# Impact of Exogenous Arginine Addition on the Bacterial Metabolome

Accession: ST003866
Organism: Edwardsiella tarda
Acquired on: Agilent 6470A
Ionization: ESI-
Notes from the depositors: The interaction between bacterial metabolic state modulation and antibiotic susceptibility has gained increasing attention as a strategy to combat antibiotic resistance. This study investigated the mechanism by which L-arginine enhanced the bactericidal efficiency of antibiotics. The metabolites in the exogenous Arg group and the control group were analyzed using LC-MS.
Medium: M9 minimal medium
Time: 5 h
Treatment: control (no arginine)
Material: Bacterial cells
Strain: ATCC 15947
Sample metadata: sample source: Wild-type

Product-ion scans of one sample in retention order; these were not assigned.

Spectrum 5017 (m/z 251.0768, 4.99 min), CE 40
| ProductMz | height |
| :-: | :-: |
| 68.761 | 0.107 |
| 218.624 | 1.000 |
| 219.132 | 0.128 |
| 228.540 | 0.111 |
| 234.704 | 0.119 |
| 236.393 | 0.117 |
| 236.528 | 0.132 |

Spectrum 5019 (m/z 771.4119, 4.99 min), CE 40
| ProductMz | height |
| :-: | :-: |
| 96.008 | 1.000 |
| 109.016 | 0.903 |
| 197.809 | 0.758 |
| 694.662 | 0.966 |

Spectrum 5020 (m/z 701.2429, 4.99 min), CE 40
| ProductMz | height |
| :-: | :-: |
| 128.034 | 0.479 |
| 168.026 | 1.000 |
| 245.729 | 0.384 |
| 251.999 | 0.352 |
| 317.707 | 0.427 |
| 383.431 | 0.453 |
| 497.413 | 0.435 |
| 625.837 | 0.404 |
| 656.130 | 0.391 |
| 663.259 | 0.448 |
| 669.211 | 0.835 |
| 694.709 | 0.525 |

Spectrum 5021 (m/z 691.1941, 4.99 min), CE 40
| ProductMz | height |
| :-: | :-: |
| 78.959 | 0.163 |
| 102.055 | 0.126 |
| 128.034 | 1.000 |
| 146.044 | 0.137 |
| 150.016 | 0.136 |
| 189.996 | 0.126 |
| 194.102 | 0.132 |
| 301.038 | 0.140 |
| 619.239 | 0.309 |
| 681.832 | 0.133 |
| 691.200 | 0.499 |

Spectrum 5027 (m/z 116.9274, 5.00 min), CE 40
| ProductMz | height |
| :-: | :-: |
| 73.028 | 0.021 |
| 99.925 | 0.168 |
| 100.925 | 0.011 |
| 116.928 | 1.000 |

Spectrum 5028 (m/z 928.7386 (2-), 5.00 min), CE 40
| ProductMz | height |
| :-: | :-: |
| 131.602 | 0.291 |
| 140.011 | 0.658 |
| 182.022 | 0.407 |
| 194.465 | 0.294 |
| 303.440 | 0.550 |
| 322.188 | 0.297 |
| 718.696 | 0.637 |
| 828.722 | 1.000 |
| 869.717 | 0.425 |
| 878.734 | 0.961 |
| 928.746 | 0.856 |
| 1128.001 | 0.345 |

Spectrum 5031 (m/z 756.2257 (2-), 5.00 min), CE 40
| ProductMz | height |
| :-: | :-: |
| 113.023 | 0.266 |
| 161.044 | 0.174 |
| 221.066 | 0.320 |
| 383.119 | 0.399 |
| 544.165 | 0.183 |
| 545.171 | 0.223 |
| 565.170 | 0.553 |
| 565.672 | 0.206 |
| 596.189 | 0.319 |
| 646.196 | 1.000 |
| 646.695 | 0.307 |
| 707.224 | 0.189 |
| 756.226 | 0.493 |
| 869.291 | 0.140 |

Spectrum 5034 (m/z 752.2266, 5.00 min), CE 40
| ProductMz | height |
| :-: | :-: |
| 62.949 | 0.072 |
| 100.040 | 0.088 |
| 108.121 | 0.073 |
| 128.034 | 0.684 |
| 146.045 | 0.105 |
| 163.994 | 0.078 |
| 168.027 | 0.992 |
| 217.953 | 0.938 |
| 297.070 | 0.479 |
| 322.092 | 0.109 |
| 433.127 | 0.229 |
| 623.188 | 0.209 |
| 752.228 | 1.000 |

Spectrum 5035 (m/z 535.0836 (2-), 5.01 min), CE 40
| ProductMz | height |
| :-: | :-: |
| 78.958 | 1.000 |
| 96.969 | 0.063 |
| 128.034 | 0.145 |
| 134.046 | 0.146 |
| 143.045 | 0.074 |
| 158.924 | 0.103 |
| 339.078 | 0.058 |
| 371.049 | 0.056 |
| 408.011 | 0.129 |
| 535.087 | 0.315 |
| 695.417 | 0.089 |
| 798.079 | 0.100 |
| 991.219 | 0.074 |
| 1025.901 | 0.074 |

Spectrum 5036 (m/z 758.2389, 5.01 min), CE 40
| ProductMz | height |
| :-: | :-: |
| 78.958 | 0.115 |
| 102.055 | 0.377 |
| 113.022 | 0.095 |
| 128.034 | 1.000 |
| 146.044 | 0.387 |
| 275.087 | 0.142 |
| 395.005 | 0.120 |
| 482.142 | 0.191 |
| 734.448 | 0.115 |
| 758.247 | 0.556 |

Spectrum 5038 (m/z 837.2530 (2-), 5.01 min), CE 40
| ProductMz | height |
| :-: | :-: |
| 161.044 | 0.158 |
| 221.066 | 0.228 |
| 383.120 | 0.416 |
| 545.177 | 0.230 |
| 565.166 | 0.131 |
| 646.199 | 0.418 |
| 677.215 | 0.377 |
| 697.219 | 0.135 |
| 707.219 | 0.110 |
| 727.224 | 1.000 |
| 727.728 | 0.256 |
| 777.238 | 0.104 |
| 837.251 | 0.558 |
| 1031.330 | 0.110 |

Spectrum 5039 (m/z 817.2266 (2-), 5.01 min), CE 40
| ProductMz | height |
| :-: | :-: |
| 127.039 | 0.851 |
| 142.049 | 0.202 |
| 154.050 | 0.226 |
| 186.076 | 0.201 |
| 214.072 | 0.392 |
| 303.435 | 0.244 |
| 626.171 | 0.591 |
| 657.188 | 0.208 |
| 707.196 | 1.000 |
| 707.697 | 0.405 |
| 757.199 | 0.358 |
| 1029.363 | 0.376 |
| 1059.376 | 0.526 |
| 1098.915 | 0.215 |

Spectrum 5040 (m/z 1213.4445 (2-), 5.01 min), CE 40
| ProductMz | height |
| :-: | :-: |
| 186.076 | 0.013 |
| 198.040 | 0.030 |
| 214.072 | 0.187 |
| 215.075 | 0.012 |
| 216.051 | 0.053 |
| 258.062 | 0.016 |
| 300.072 | 0.034 |
| 318.083 | 0.013 |
| 1113.918 | 0.021 |
| 1114.413 | 0.018 |
| 1119.898 | 0.011 |
| 1204.438 | 0.022 |
| 1204.933 | 0.020 |
| 1213.427 | 1.000 |

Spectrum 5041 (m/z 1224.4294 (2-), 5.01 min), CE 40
| ProductMz | height |
| :-: | :-: |
| 177.016 | 0.186 |
| 198.040 | 0.151 |
| 214.071 | 1.000 |
| 216.051 | 0.228 |
| 221.006 | 0.236 |
| 280.044 | 0.787 |
| 300.072 | 0.166 |
| 449.177 | 0.181 |
| 688.218 | 0.544 |
| 887.267 | 0.213 |
| 1130.891 | 0.303 |
| 1131.387 | 0.266 |
| 1215.431 | 0.210 |
| 1215.924 | 0.224 |

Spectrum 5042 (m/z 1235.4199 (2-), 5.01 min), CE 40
| ProductMz | height |
| :-: | :-: |
| 214.071 | 0.049 |
| 221.006 | 0.023 |
| 280.044 | 0.130 |
| 543.083 | 0.031 |
| 670.209 | 0.023 |
| 688.218 | 0.035 |
| 887.270 | 0.024 |
| 1091.354 | 0.027 |
| 1141.880 | 0.036 |
| 1142.373 | 0.025 |
| 1225.424 | 0.026 |
| 1225.917 | 0.031 |
| 1235.404 | 1.000 |
| 1236.924 | 0.019 |

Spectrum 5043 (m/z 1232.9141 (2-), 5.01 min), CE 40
| ProductMz | height |
| :-: | :-: |
| 210.007 | 0.022 |
| 214.071 | 0.085 |
| 252.019 | 0.025 |
| 296.010 | 0.086 |
| 686.173 | 0.032 |
| 704.184 | 0.060 |
| 903.233 | 0.037 |
| 1058.338 | 0.025 |
| 1088.351 | 0.023 |
| 1138.876 | 0.024 |
| 1139.367 | 0.023 |
| 1223.416 | 0.023 |
| 1223.913 | 0.025 |
| 1232.920 | 1.000 |

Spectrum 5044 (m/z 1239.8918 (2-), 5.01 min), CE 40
| ProductMz | height |
| :-: | :-: |
| 171.969 | 0.043 |
| 184.954 | 0.032 |
| 213.980 | 0.045 |
| 214.071 | 0.087 |
| 225.980 | 0.053 |
| 299.981 | 0.041 |
| 503.098 | 0.036 |
| 531.091 | 0.032 |
| 720.155 | 0.074 |
| 1146.353 | 0.033 |
| 1146.848 | 0.037 |
| 1231.392 | 0.065 |
| 1231.886 | 0.042 |
| 1239.896 | 1.000 |

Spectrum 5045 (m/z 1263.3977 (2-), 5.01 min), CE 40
| ProductMz | height |
| :-: | :-: |
| 208.978 | 0.039 |
| 214.072 | 0.129 |
| 216.051 | 0.050 |
| 300.073 | 0.029 |
| 715.159 | 0.028 |
| 1214.443 | 0.140 |
| 1214.932 | 0.069 |
| 1240.395 | 0.076 |
| 1240.906 | 0.056 |
| 1241.396 | 0.068 |
| 1245.399 | 0.034 |
| 1245.889 | 0.034 |
| 1254.883 | 0.031 |
| 1263.403 | 1.000 |

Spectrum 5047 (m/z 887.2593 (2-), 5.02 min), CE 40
| ProductMz | height |
| :-: | :-: |
| 221.067 | 0.415 |
| 383.120 | 0.542 |
| 545.171 | 0.278 |
| 646.195 | 0.380 |
| 677.218 | 0.187 |
| 707.231 | 0.250 |
| 727.227 | 0.735 |
| 727.731 | 0.303 |
| 777.236 | 0.205 |
| 828.245 | 0.219 |
| 837.253 | 1.000 |
| 837.757 | 0.374 |
| 869.292 | 0.185 |
| 887.261 | 0.663 |

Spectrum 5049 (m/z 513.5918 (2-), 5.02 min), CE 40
| ProductMz | height |
| :-: | :-: |
| 78.958 | 0.444 |
| 96.969 | 0.178 |
| 111.019 | 0.395 |
| 134.046 | 1.000 |
| 155.981 | 0.076 |
| 211.001 | 0.147 |
| 217.047 | 0.165 |
| 217.084 | 0.369 |
| 261.075 | 0.292 |
| 303.462 | 0.197 |
| 478.426 | 0.086 |
| 513.594 | 0.266 |
| 697.628 | 0.153 |
| 697.743 | 0.098 |

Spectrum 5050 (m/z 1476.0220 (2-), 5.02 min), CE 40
| ProductMz | height |
| :-: | :-: |
| 214.071 | 0.263 |
| 216.050 | 0.110 |
| 217.798 | 0.201 |
| 300.073 | 0.087 |
| 505.159 | 0.073 |
| 523.168 | 1.000 |
| 524.172 | 0.175 |
| 1213.445 | 0.213 |
| 1213.934 | 0.260 |
| 1214.426 | 0.135 |
| 1476.040 | 0.484 |
| 2427.875 | 0.152 |
| 2428.878 | 0.176 |
| 2429.869 | 0.059 |

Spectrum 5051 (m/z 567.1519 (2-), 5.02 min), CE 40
| ProductMz | height |
| :-: | :-: |
| 78.958 | 0.803 |
| 96.968 | 0.105 |
| 111.019 | 0.105 |
| 128.034 | 0.041 |
| 158.924 | 0.303 |
| 272.957 | 0.074 |
| 303.461 | 0.034 |
| 323.027 | 0.077 |
| 384.985 | 0.067 |
| 385.175 | 0.060 |
| 402.995 | 0.180 |
| 546.238 | 0.063 |
| 567.152 | 1.000 |
| 731.312 | 0.090 |

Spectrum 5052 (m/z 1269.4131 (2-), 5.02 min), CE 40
| ProductMz | height |
| :-: | :-: |
| 186.076 | 0.379 |
| 214.071 | 0.208 |
| 280.043 | 1.000 |
| 543.087 | 0.194 |
| 887.259 | 0.280 |
| 1072.335 | 0.715 |
| 1072.837 | 0.782 |
| 1073.330 | 0.258 |
| 1213.448 | 0.477 |
| 1213.938 | 0.559 |
| 1214.438 | 0.298 |
| 1235.426 | 0.249 |
| 1235.924 | 0.282 |
| 1236.429 | 0.175 |

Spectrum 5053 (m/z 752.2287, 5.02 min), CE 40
| ProductMz | height |
| :-: | :-: |
| 58.029 | 0.157 |
| 128.034 | 0.708 |
| 168.027 | 1.000 |
| 297.071 | 0.637 |
| 433.121 | 0.222 |
| 623.192 | 0.192 |
| 752.221 | 0.808 |

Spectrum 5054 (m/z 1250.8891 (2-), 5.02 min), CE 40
| ProductMz | height |
| :-: | :-: |
| 213.980 | 0.054 |
| 214.071 | 0.070 |
| 280.043 | 0.068 |
| 311.982 | 0.050 |
| 503.099 | 0.055 |
| 720.156 | 0.058 |
| 1077.313 | 0.060 |
| 1077.813 | 0.081 |
| 1157.351 | 0.065 |
| 1157.850 | 0.074 |
| 1158.343 | 0.053 |
| 1232.910 | 0.067 |
| 1233.414 | 0.053 |
| 1250.887 | 1.000 |

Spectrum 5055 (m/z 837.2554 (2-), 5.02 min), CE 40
| ProductMz | height |
| :-: | :-: |
| 179.055 | 0.228 |
| 221.066 | 0.371 |
| 303.462 | 0.366 |
| 383.121 | 0.604 |
| 616.187 | 0.196 |
| 646.202 | 0.661 |
| 646.706 | 0.193 |
| 677.207 | 0.305 |
| 696.336 | 0.259 |
| 727.224 | 1.000 |
| 727.728 | 0.638 |
| 777.232 | 0.318 |
| 778.243 | 0.227 |
| 837.254 | 0.619 |

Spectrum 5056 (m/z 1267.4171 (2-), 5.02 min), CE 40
| ProductMz | height |
| :-: | :-: |
| 214.071 | 0.099 |
| 280.044 | 0.103 |
| 296.009 | 0.139 |
| 577.065 | 0.135 |
| 578.064 | 0.112 |
| 1069.331 | 0.206 |
| 1069.828 | 1.000 |
| 1070.331 | 0.519 |
| 1070.836 | 0.104 |
| 1235.415 | 0.135 |
| 1235.922 | 0.097 |
| 1243.901 | 0.381 |
| 1244.401 | 0.270 |
| 1244.900 | 0.146 |

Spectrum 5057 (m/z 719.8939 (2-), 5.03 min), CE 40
| ProductMz | height |
| :-: | :-: |
| 128.034 | 0.197 |
| 139.067 | 0.078 |
| 218.168 | 0.310 |
| 218.195 | 0.470 |
| 270.109 | 0.174 |
| 303.450 | 0.107 |
| 314.506 | 0.065 |
| 646.529 | 0.085 |
| 688.873 | 0.322 |
| 689.381 | 0.101 |
| 697.881 | 1.000 |
| 698.379 | 0.482 |
| 719.892 | 0.455 |

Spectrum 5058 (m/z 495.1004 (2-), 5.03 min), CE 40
| ProductMz | height |
| :-: | :-: |
| 78.958 | 1.000 |
| 96.894 | 0.204 |
| 128.034 | 0.256 |
| 143.044 | 0.229 |
| 177.567 | 0.180 |
| 218.139 | 0.295 |
| 218.176 | 0.703 |
| 219.116 | 0.209 |
| 224.766 | 0.282 |
| 272.089 | 0.278 |
| 495.103 | 0.940 |
| 615.662 | 0.201 |
| 727.421 | 0.197 |
| 734.599 | 0.196 |

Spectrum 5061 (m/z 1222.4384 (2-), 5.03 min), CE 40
| ProductMz | height |
| :-: | :-: |
| 214.071 | 0.143 |
| 280.044 | 0.044 |
| 688.215 | 0.034 |
| 1213.447 | 0.115 |
| 1213.940 | 0.125 |
| 1214.426 | 0.064 |
| 1222.450 | 0.147 |
| 1224.429 | 1.000 |
| 1232.416 | 0.069 |
| 1232.913 | 0.044 |
| 1233.407 | 0.035 |

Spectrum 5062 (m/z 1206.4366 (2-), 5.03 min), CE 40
| ProductMz | height |
| :-: | :-: |
| 214.035 | 0.035 |
| 214.072 | 0.207 |
| 216.051 | 0.062 |
| 300.073 | 0.051 |
| 303.470 | 0.046 |
| 352.616 | 0.039 |
| 1206.433 | 1.000 |
| 1213.429 | 0.077 |

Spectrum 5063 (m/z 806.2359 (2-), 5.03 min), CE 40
| ProductMz | height |
| :-: | :-: |
| 113.023 | 0.265 |
| 161.045 | 0.239 |
| 221.067 | 0.312 |
| 383.120 | 0.484 |
| 544.166 | 0.259 |
| 545.169 | 0.304 |
| 565.167 | 0.427 |
| 646.195 | 1.000 |
| 646.700 | 0.332 |
| 696.208 | 0.232 |
| 747.225 | 0.283 |
| 756.226 | 0.863 |
| 756.728 | 0.437 |
| 806.238 | 0.682 |

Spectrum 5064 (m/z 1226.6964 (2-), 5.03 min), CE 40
| ProductMz | height |
| :-: | :-: |
| 177.016 | 0.187 |
| 214.071 | 1.000 |
| 215.075 | 0.251 |
| 216.049 | 0.235 |
| 221.006 | 0.219 |
| 280.043 | 0.658 |
| 281.047 | 0.196 |
| 688.218 | 0.271 |
| 689.220 | 0.260 |
| 690.226 | 0.164 |
| 1132.394 | 0.310 |
| 1132.887 | 0.311 |
| 1216.938 | 0.298 |
| 1217.429 | 0.337 |

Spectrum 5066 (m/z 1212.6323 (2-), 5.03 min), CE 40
| ProductMz | height |
| :-: | :-: |
| 186.076 | 0.078 |
| 198.040 | 0.157 |
| 214.071 | 1.000 |
| 216.050 | 0.278 |
| 258.061 | 0.087 |
| 300.072 | 0.185 |
| 303.347 | 0.089 |
| 318.082 | 0.065 |
| 1020.370 | 0.054 |
| 1113.915 | 0.161 |
| 1119.897 | 0.093 |
| 1176.441 | 0.070 |
| 1204.436 | 0.179 |
| 1214.252 | 0.053 |

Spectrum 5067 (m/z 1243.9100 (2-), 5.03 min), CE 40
| ProductMz | height |
| :-: | :-: |
| 186.076 | 0.081 |
| 214.072 | 0.153 |
| 280.043 | 0.174 |
| 296.010 | 0.140 |
| 577.061 | 0.143 |
| 903.231 | 0.077 |
| 1069.325 | 0.427 |
| 1069.825 | 0.479 |
| 1070.326 | 0.243 |
| 1224.436 | 0.238 |
| 1224.943 | 0.274 |
| 1225.433 | 0.672 |
| 1225.924 | 0.320 |
| 1243.911 | 1.000 |

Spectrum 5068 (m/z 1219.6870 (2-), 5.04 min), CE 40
| ProductMz | height |
| :-: | :-: |
| 214.071 | 0.425 |
| 216.051 | 0.120 |
| 280.043 | 0.086 |
| 300.072 | 0.087 |
| 1213.447 | 0.796 |
| 1213.942 | 1.000 |
| 1214.437 | 0.661 |
| 1214.932 | 0.311 |
| 1215.426 | 0.124 |
| 1224.437 | 0.690 |
| 1224.930 | 0.889 |
| 1225.428 | 0.616 |
| 1225.922 | 0.303 |
| 1226.434 | 0.093 |

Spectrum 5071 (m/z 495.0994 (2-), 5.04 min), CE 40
| ProductMz | height |
| :-: | :-: |
| 78.958 | 1.000 |
| 149.976 | 0.220 |
| 171.749 | 0.224 |
| 232.020 | 0.253 |
| 261.425 | 0.225 |
| 265.370 | 0.256 |
| 267.233 | 0.297 |
| 279.736 | 0.240 |
| 303.459 | 0.710 |
| 434.490 | 0.288 |
| 488.951 | 0.253 |
| 495.104 | 0.591 |
| 527.226 | 0.231 |
| 696.180 | 0.324 |

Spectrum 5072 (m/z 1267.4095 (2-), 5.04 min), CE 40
| ProductMz | height |
| :-: | :-: |
| 280.044 | 0.096 |
| 296.009 | 0.144 |
| 303.463 | 0.077 |
| 577.062 | 0.106 |
| 1069.330 | 0.198 |
| 1069.830 | 1.000 |
| 1070.329 | 0.640 |
| 1070.830 | 0.101 |
| 1235.431 | 0.164 |
| 1235.919 | 0.100 |
| 1243.907 | 0.356 |
| 1244.407 | 0.178 |
| 1244.906 | 0.095 |
| 1267.409 | 0.181 |

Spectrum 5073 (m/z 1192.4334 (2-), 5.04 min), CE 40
| ProductMz | height |
| :-: | :-: |
| 186.076 | 0.021 |
| 198.040 | 0.029 |
| 214.071 | 0.177 |
| 215.075 | 0.016 |
| 216.051 | 0.051 |
| 258.062 | 0.016 |
| 300.072 | 0.031 |
| 1092.913 | 0.019 |
| 1093.409 | 0.017 |
| 1098.889 | 0.017 |
| 1099.393 | 0.013 |
| 1183.435 | 0.023 |
| 1183.933 | 0.022 |
| 1192.440 | 1.000 |

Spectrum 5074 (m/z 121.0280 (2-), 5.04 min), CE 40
| ProductMz | height |
| :-: | :-: |
| 51.972 | 0.011 |
| 58.384 | 0.010 |
| 68.994 | 0.015 |
| 70.993 | 0.019 |
| 94.029 | 0.042 |
| 117.680 | 0.010 |
| 121.028 | 1.000 |
| 217.706 | 0.123 |

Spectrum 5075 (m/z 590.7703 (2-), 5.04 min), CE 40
| ProductMz | height |
| :-: | :-: |
| 88.039 | 0.391 |
| 113.034 | 0.949 |
| 127.050 | 0.145 |
| 201.099 | 0.311 |
| 264.111 | 0.119 |
| 303.434 | 0.132 |
| 458.700 | 0.118 |
| 480.710 | 0.419 |
| 559.755 | 0.273 |
| 581.765 | 0.671 |
| 582.271 | 0.374 |
| 590.770 | 1.000 |
| 605.320 | 0.147 |
| 695.917 | 0.136 |

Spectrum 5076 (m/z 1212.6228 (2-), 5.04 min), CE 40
| ProductMz | height |
| :-: | :-: |
| 186.076 | 0.072 |
| 198.040 | 0.158 |
| 214.072 | 1.000 |
| 216.050 | 0.275 |
| 258.061 | 0.085 |
| 300.072 | 0.184 |
| 303.347 | 0.084 |
| 318.082 | 0.068 |
| 1020.369 | 0.047 |
| 1113.915 | 0.143 |
| 1119.896 | 0.080 |
| 1176.439 | 0.062 |
| 1204.436 | 0.163 |

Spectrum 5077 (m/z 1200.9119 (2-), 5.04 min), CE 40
| ProductMz | height |
| :-: | :-: |
| 214.071 | 0.844 |
| 250.196 | 0.266 |
| 303.457 | 0.700 |
| 696.185 | 0.481 |
| 1149.919 | 1.000 |
| 1150.422 | 0.383 |
| 1191.431 | 0.753 |

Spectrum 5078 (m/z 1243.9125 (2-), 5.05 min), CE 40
| ProductMz | height |
| :-: | :-: |
| 214.072 | 0.174 |
| 280.043 | 0.223 |
| 296.009 | 0.128 |
| 577.058 | 0.108 |
| 1069.325 | 0.469 |
| 1069.826 | 0.513 |
| 1070.325 | 0.205 |
| 1213.444 | 0.082 |
| 1224.446 | 0.199 |
| 1224.939 | 0.292 |
| 1225.431 | 0.579 |
| 1225.927 | 0.314 |
| 1226.421 | 0.096 |
| 1243.914 | 1.000 |

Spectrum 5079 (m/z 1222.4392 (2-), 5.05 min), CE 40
| ProductMz | height |
| :-: | :-: |
| 214.071 | 0.510 |
| 216.051 | 0.118 |
| 303.458 | 0.114 |
| 1171.917 | 0.125 |
| 1172.409 | 0.146 |
| 1212.939 | 0.217 |
| 1213.438 | 0.820 |
| 1213.934 | 0.701 |
| 1214.434 | 0.220 |
| 1222.444 | 1.000 |
| 1224.431 | 0.136 |
| 1232.420 | 0.324 |
| 1232.919 | 0.176 |
| 1233.420 | 0.104 |

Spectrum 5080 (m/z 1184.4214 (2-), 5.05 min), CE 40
| ProductMz | height |
| :-: | :-: |
| 197.008 | 0.387 |
| 224.768 | 0.732 |
| 233.939 | 0.434 |
| 279.597 | 0.402 |
| 303.431 | 0.505 |
| 329.067 | 0.453 |
| 399.223 | 0.409 |
| 482.806 | 0.486 |
| 1213.463 | 0.680 |
| 1213.960 | 1.000 |
| 1214.431 | 0.857 |
| 1214.940 | 0.555 |

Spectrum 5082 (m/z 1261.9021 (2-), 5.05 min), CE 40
| ProductMz | height |
| :-: | :-: |
| 214.071 | 0.253 |
| 216.051 | 0.131 |
| 280.043 | 0.140 |
| 606.217 | 0.157 |
| 1069.327 | 0.307 |
| 1069.831 | 0.290 |
| 1070.332 | 0.169 |
| 1088.304 | 0.200 |
| 1213.439 | 1.000 |
| 1213.928 | 0.660 |
| 1214.445 | 0.128 |
| 1239.892 | 0.139 |
| 1243.394 | 0.262 |
| 1243.915 | 0.192 |

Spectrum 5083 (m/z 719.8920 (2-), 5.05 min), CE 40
| ProductMz | height |
| :-: | :-: |
| 105.507 | 0.090 |
| 125.893 | 0.095 |
| 128.034 | 0.241 |
| 217.964 | 0.319 |
| 217.991 | 0.803 |
| 270.109 | 0.097 |
| 284.127 | 0.100 |
| 303.439 | 0.131 |
| 688.878 | 0.316 |
| 689.374 | 0.140 |
| 697.879 | 1.000 |
| 698.383 | 0.452 |
| 719.889 | 0.418 |
| 838.177 | 0.099 |

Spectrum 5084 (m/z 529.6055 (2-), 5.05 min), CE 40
| ProductMz | height |
| :-: | :-: |
| 78.958 | 0.713 |
| 96.968 | 0.207 |
| 100.003 | 1.000 |
| 100.039 | 0.065 |
| 111.019 | 0.408 |
| 134.046 | 0.137 |
| 144.029 | 0.832 |
| 148.062 | 0.489 |
| 211.001 | 0.238 |
| 328.045 | 0.050 |
| 346.054 | 0.137 |
| 609.151 | 0.106 |
| 915.181 | 0.408 |
| 916.192 | 0.088 |

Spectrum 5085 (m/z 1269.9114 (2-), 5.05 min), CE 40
| ProductMz | height |
| :-: | :-: |
| 186.076 | 0.401 |
| 280.043 | 1.000 |
| 543.083 | 0.300 |
| 887.265 | 0.349 |
| 1072.337 | 0.801 |
| 1072.835 | 0.888 |
| 1073.329 | 0.312 |
| 1213.441 | 0.487 |
| 1213.934 | 0.393 |
| 1235.422 | 0.379 |
| 1235.913 | 0.343 |
| 1251.392 | 0.216 |
| 1251.888 | 0.190 |
| 2307.715 | 0.181 |

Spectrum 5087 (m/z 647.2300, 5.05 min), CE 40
| ProductMz | height |
| :-: | :-: |
| 102.055 | 0.197 |
| 128.034 | 1.000 |
| 146.045 | 0.238 |
| 162.962 | 0.050 |
| 257.077 | 0.064 |
| 260.103 | 0.086 |
| 371.135 | 0.059 |
| 629.232 | 0.086 |
| 647.233 | 0.415 |

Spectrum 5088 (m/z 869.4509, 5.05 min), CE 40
| ProductMz | height |
| :-: | :-: |
| 86.118 | 0.203 |
| 127.051 | 0.350 |
| 169.098 | 0.235 |
| 219.122 | 1.000 |
| 219.148 | 0.346 |
| 307.359 | 0.220 |
| 323.352 | 0.184 |
| 611.197 | 0.198 |
| 766.644 | 0.210 |
| 825.426 | 0.910 |
| 835.580 | 0.218 |
| 869.443 | 0.229 |

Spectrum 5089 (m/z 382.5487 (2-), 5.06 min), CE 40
| ProductMz | height |
| :-: | :-: |
| 78.958 | 1.000 |
| 96.969 | 0.094 |
| 110.800 | 0.057 |
| 130.548 | 0.059 |
| 134.046 | 0.363 |
| 141.204 | 0.060 |
| 158.924 | 0.067 |
| 163.729 | 0.060 |
| 165.531 | 0.077 |
| 245.493 | 0.073 |
| 303.462 | 0.157 |
| 382.550 | 0.111 |
| 686.142 | 0.105 |
| 695.770 | 0.091 |

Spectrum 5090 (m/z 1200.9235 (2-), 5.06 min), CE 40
| ProductMz | height |
| :-: | :-: |
| 168.374 | 0.097 |
| 214.072 | 0.248 |
| 217.885 | 1.000 |
| 303.453 | 0.159 |
| 376.590 | 0.100 |
| 1005.289 | 0.115 |
| 1149.920 | 0.189 |
| 1200.934 | 0.203 |
| 1213.940 | 0.212 |
| 1615.288 | 0.142 |

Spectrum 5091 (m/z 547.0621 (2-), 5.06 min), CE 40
| ProductMz | height |
| :-: | :-: |
| 78.905 | 0.071 |
| 78.958 | 1.000 |
| 128.034 | 0.103 |
| 143.046 | 0.066 |
| 177.631 | 0.062 |
| 217.845 | 0.078 |
| 217.880 | 0.217 |
| 217.927 | 0.079 |
| 224.771 | 0.062 |
| 419.692 | 0.069 |
| 422.661 | 0.064 |
| 547.062 | 0.487 |
| 952.305 | 0.092 |
| 1015.160 | 0.095 |

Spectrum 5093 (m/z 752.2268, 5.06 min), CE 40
| ProductMz | height |
| :-: | :-: |
| 128.034 | 0.770 |
| 168.027 | 1.000 |
| 226.042 | 0.206 |
| 297.071 | 0.323 |
| 696.204 | 0.463 |
| 752.226 | 0.740 |

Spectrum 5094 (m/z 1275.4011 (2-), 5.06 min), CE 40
| ProductMz | height |
| :-: | :-: |
| 214.071 | 0.110 |
| 303.462 | 0.130 |
| 698.239 | 0.089 |
| 698.352 | 0.056 |
| 1153.853 | 0.058 |
| 1213.958 | 0.076 |
| 1225.941 | 0.141 |
| 1251.886 | 0.107 |
| 1252.408 | 0.137 |
| 1252.874 | 0.077 |
| 1265.893 | 0.098 |
| 1266.894 | 0.059 |
| 1275.399 | 1.000 |
| 2298.969 | 0.086 |

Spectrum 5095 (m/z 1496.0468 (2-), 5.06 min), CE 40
| ProductMz | height |
| :-: | :-: |
| 214.071 | 0.221 |
| 216.051 | 0.097 |
| 217.595 | 0.028 |
| 258.061 | 0.025 |
| 300.072 | 0.051 |
| 318.082 | 0.031 |
| 1192.435 | 0.030 |
| 1192.933 | 0.026 |
| 1213.435 | 0.034 |
| 1397.024 | 0.025 |
| 1487.042 | 0.093 |
| 1487.540 | 0.113 |
| 1488.037 | 0.068 |
| 1496.046 | 1.000 |

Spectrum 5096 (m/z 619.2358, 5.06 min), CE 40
| ProductMz | height |
| :-: | :-: |
| 82.029 | 0.032 |
| 102.055 | 0.168 |
| 127.050 | 0.036 |
| 128.034 | 1.000 |
| 146.045 | 0.224 |
| 188.119 | 0.038 |
| 232.109 | 0.086 |
| 239.067 | 0.044 |
| 257.079 | 0.054 |
| 275.089 | 0.069 |
| 343.140 | 0.044 |
| 490.196 | 0.037 |
| 601.232 | 0.081 |
| 619.237 | 0.422 |

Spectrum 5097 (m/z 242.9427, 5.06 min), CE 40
| ProductMz | height |
| :-: | :-: |
| 72.928 | 0.040 |
| 118.965 | 0.155 |
| 128.996 | 0.093 |
| 146.960 | 0.783 |
| 174.955 | 1.000 |
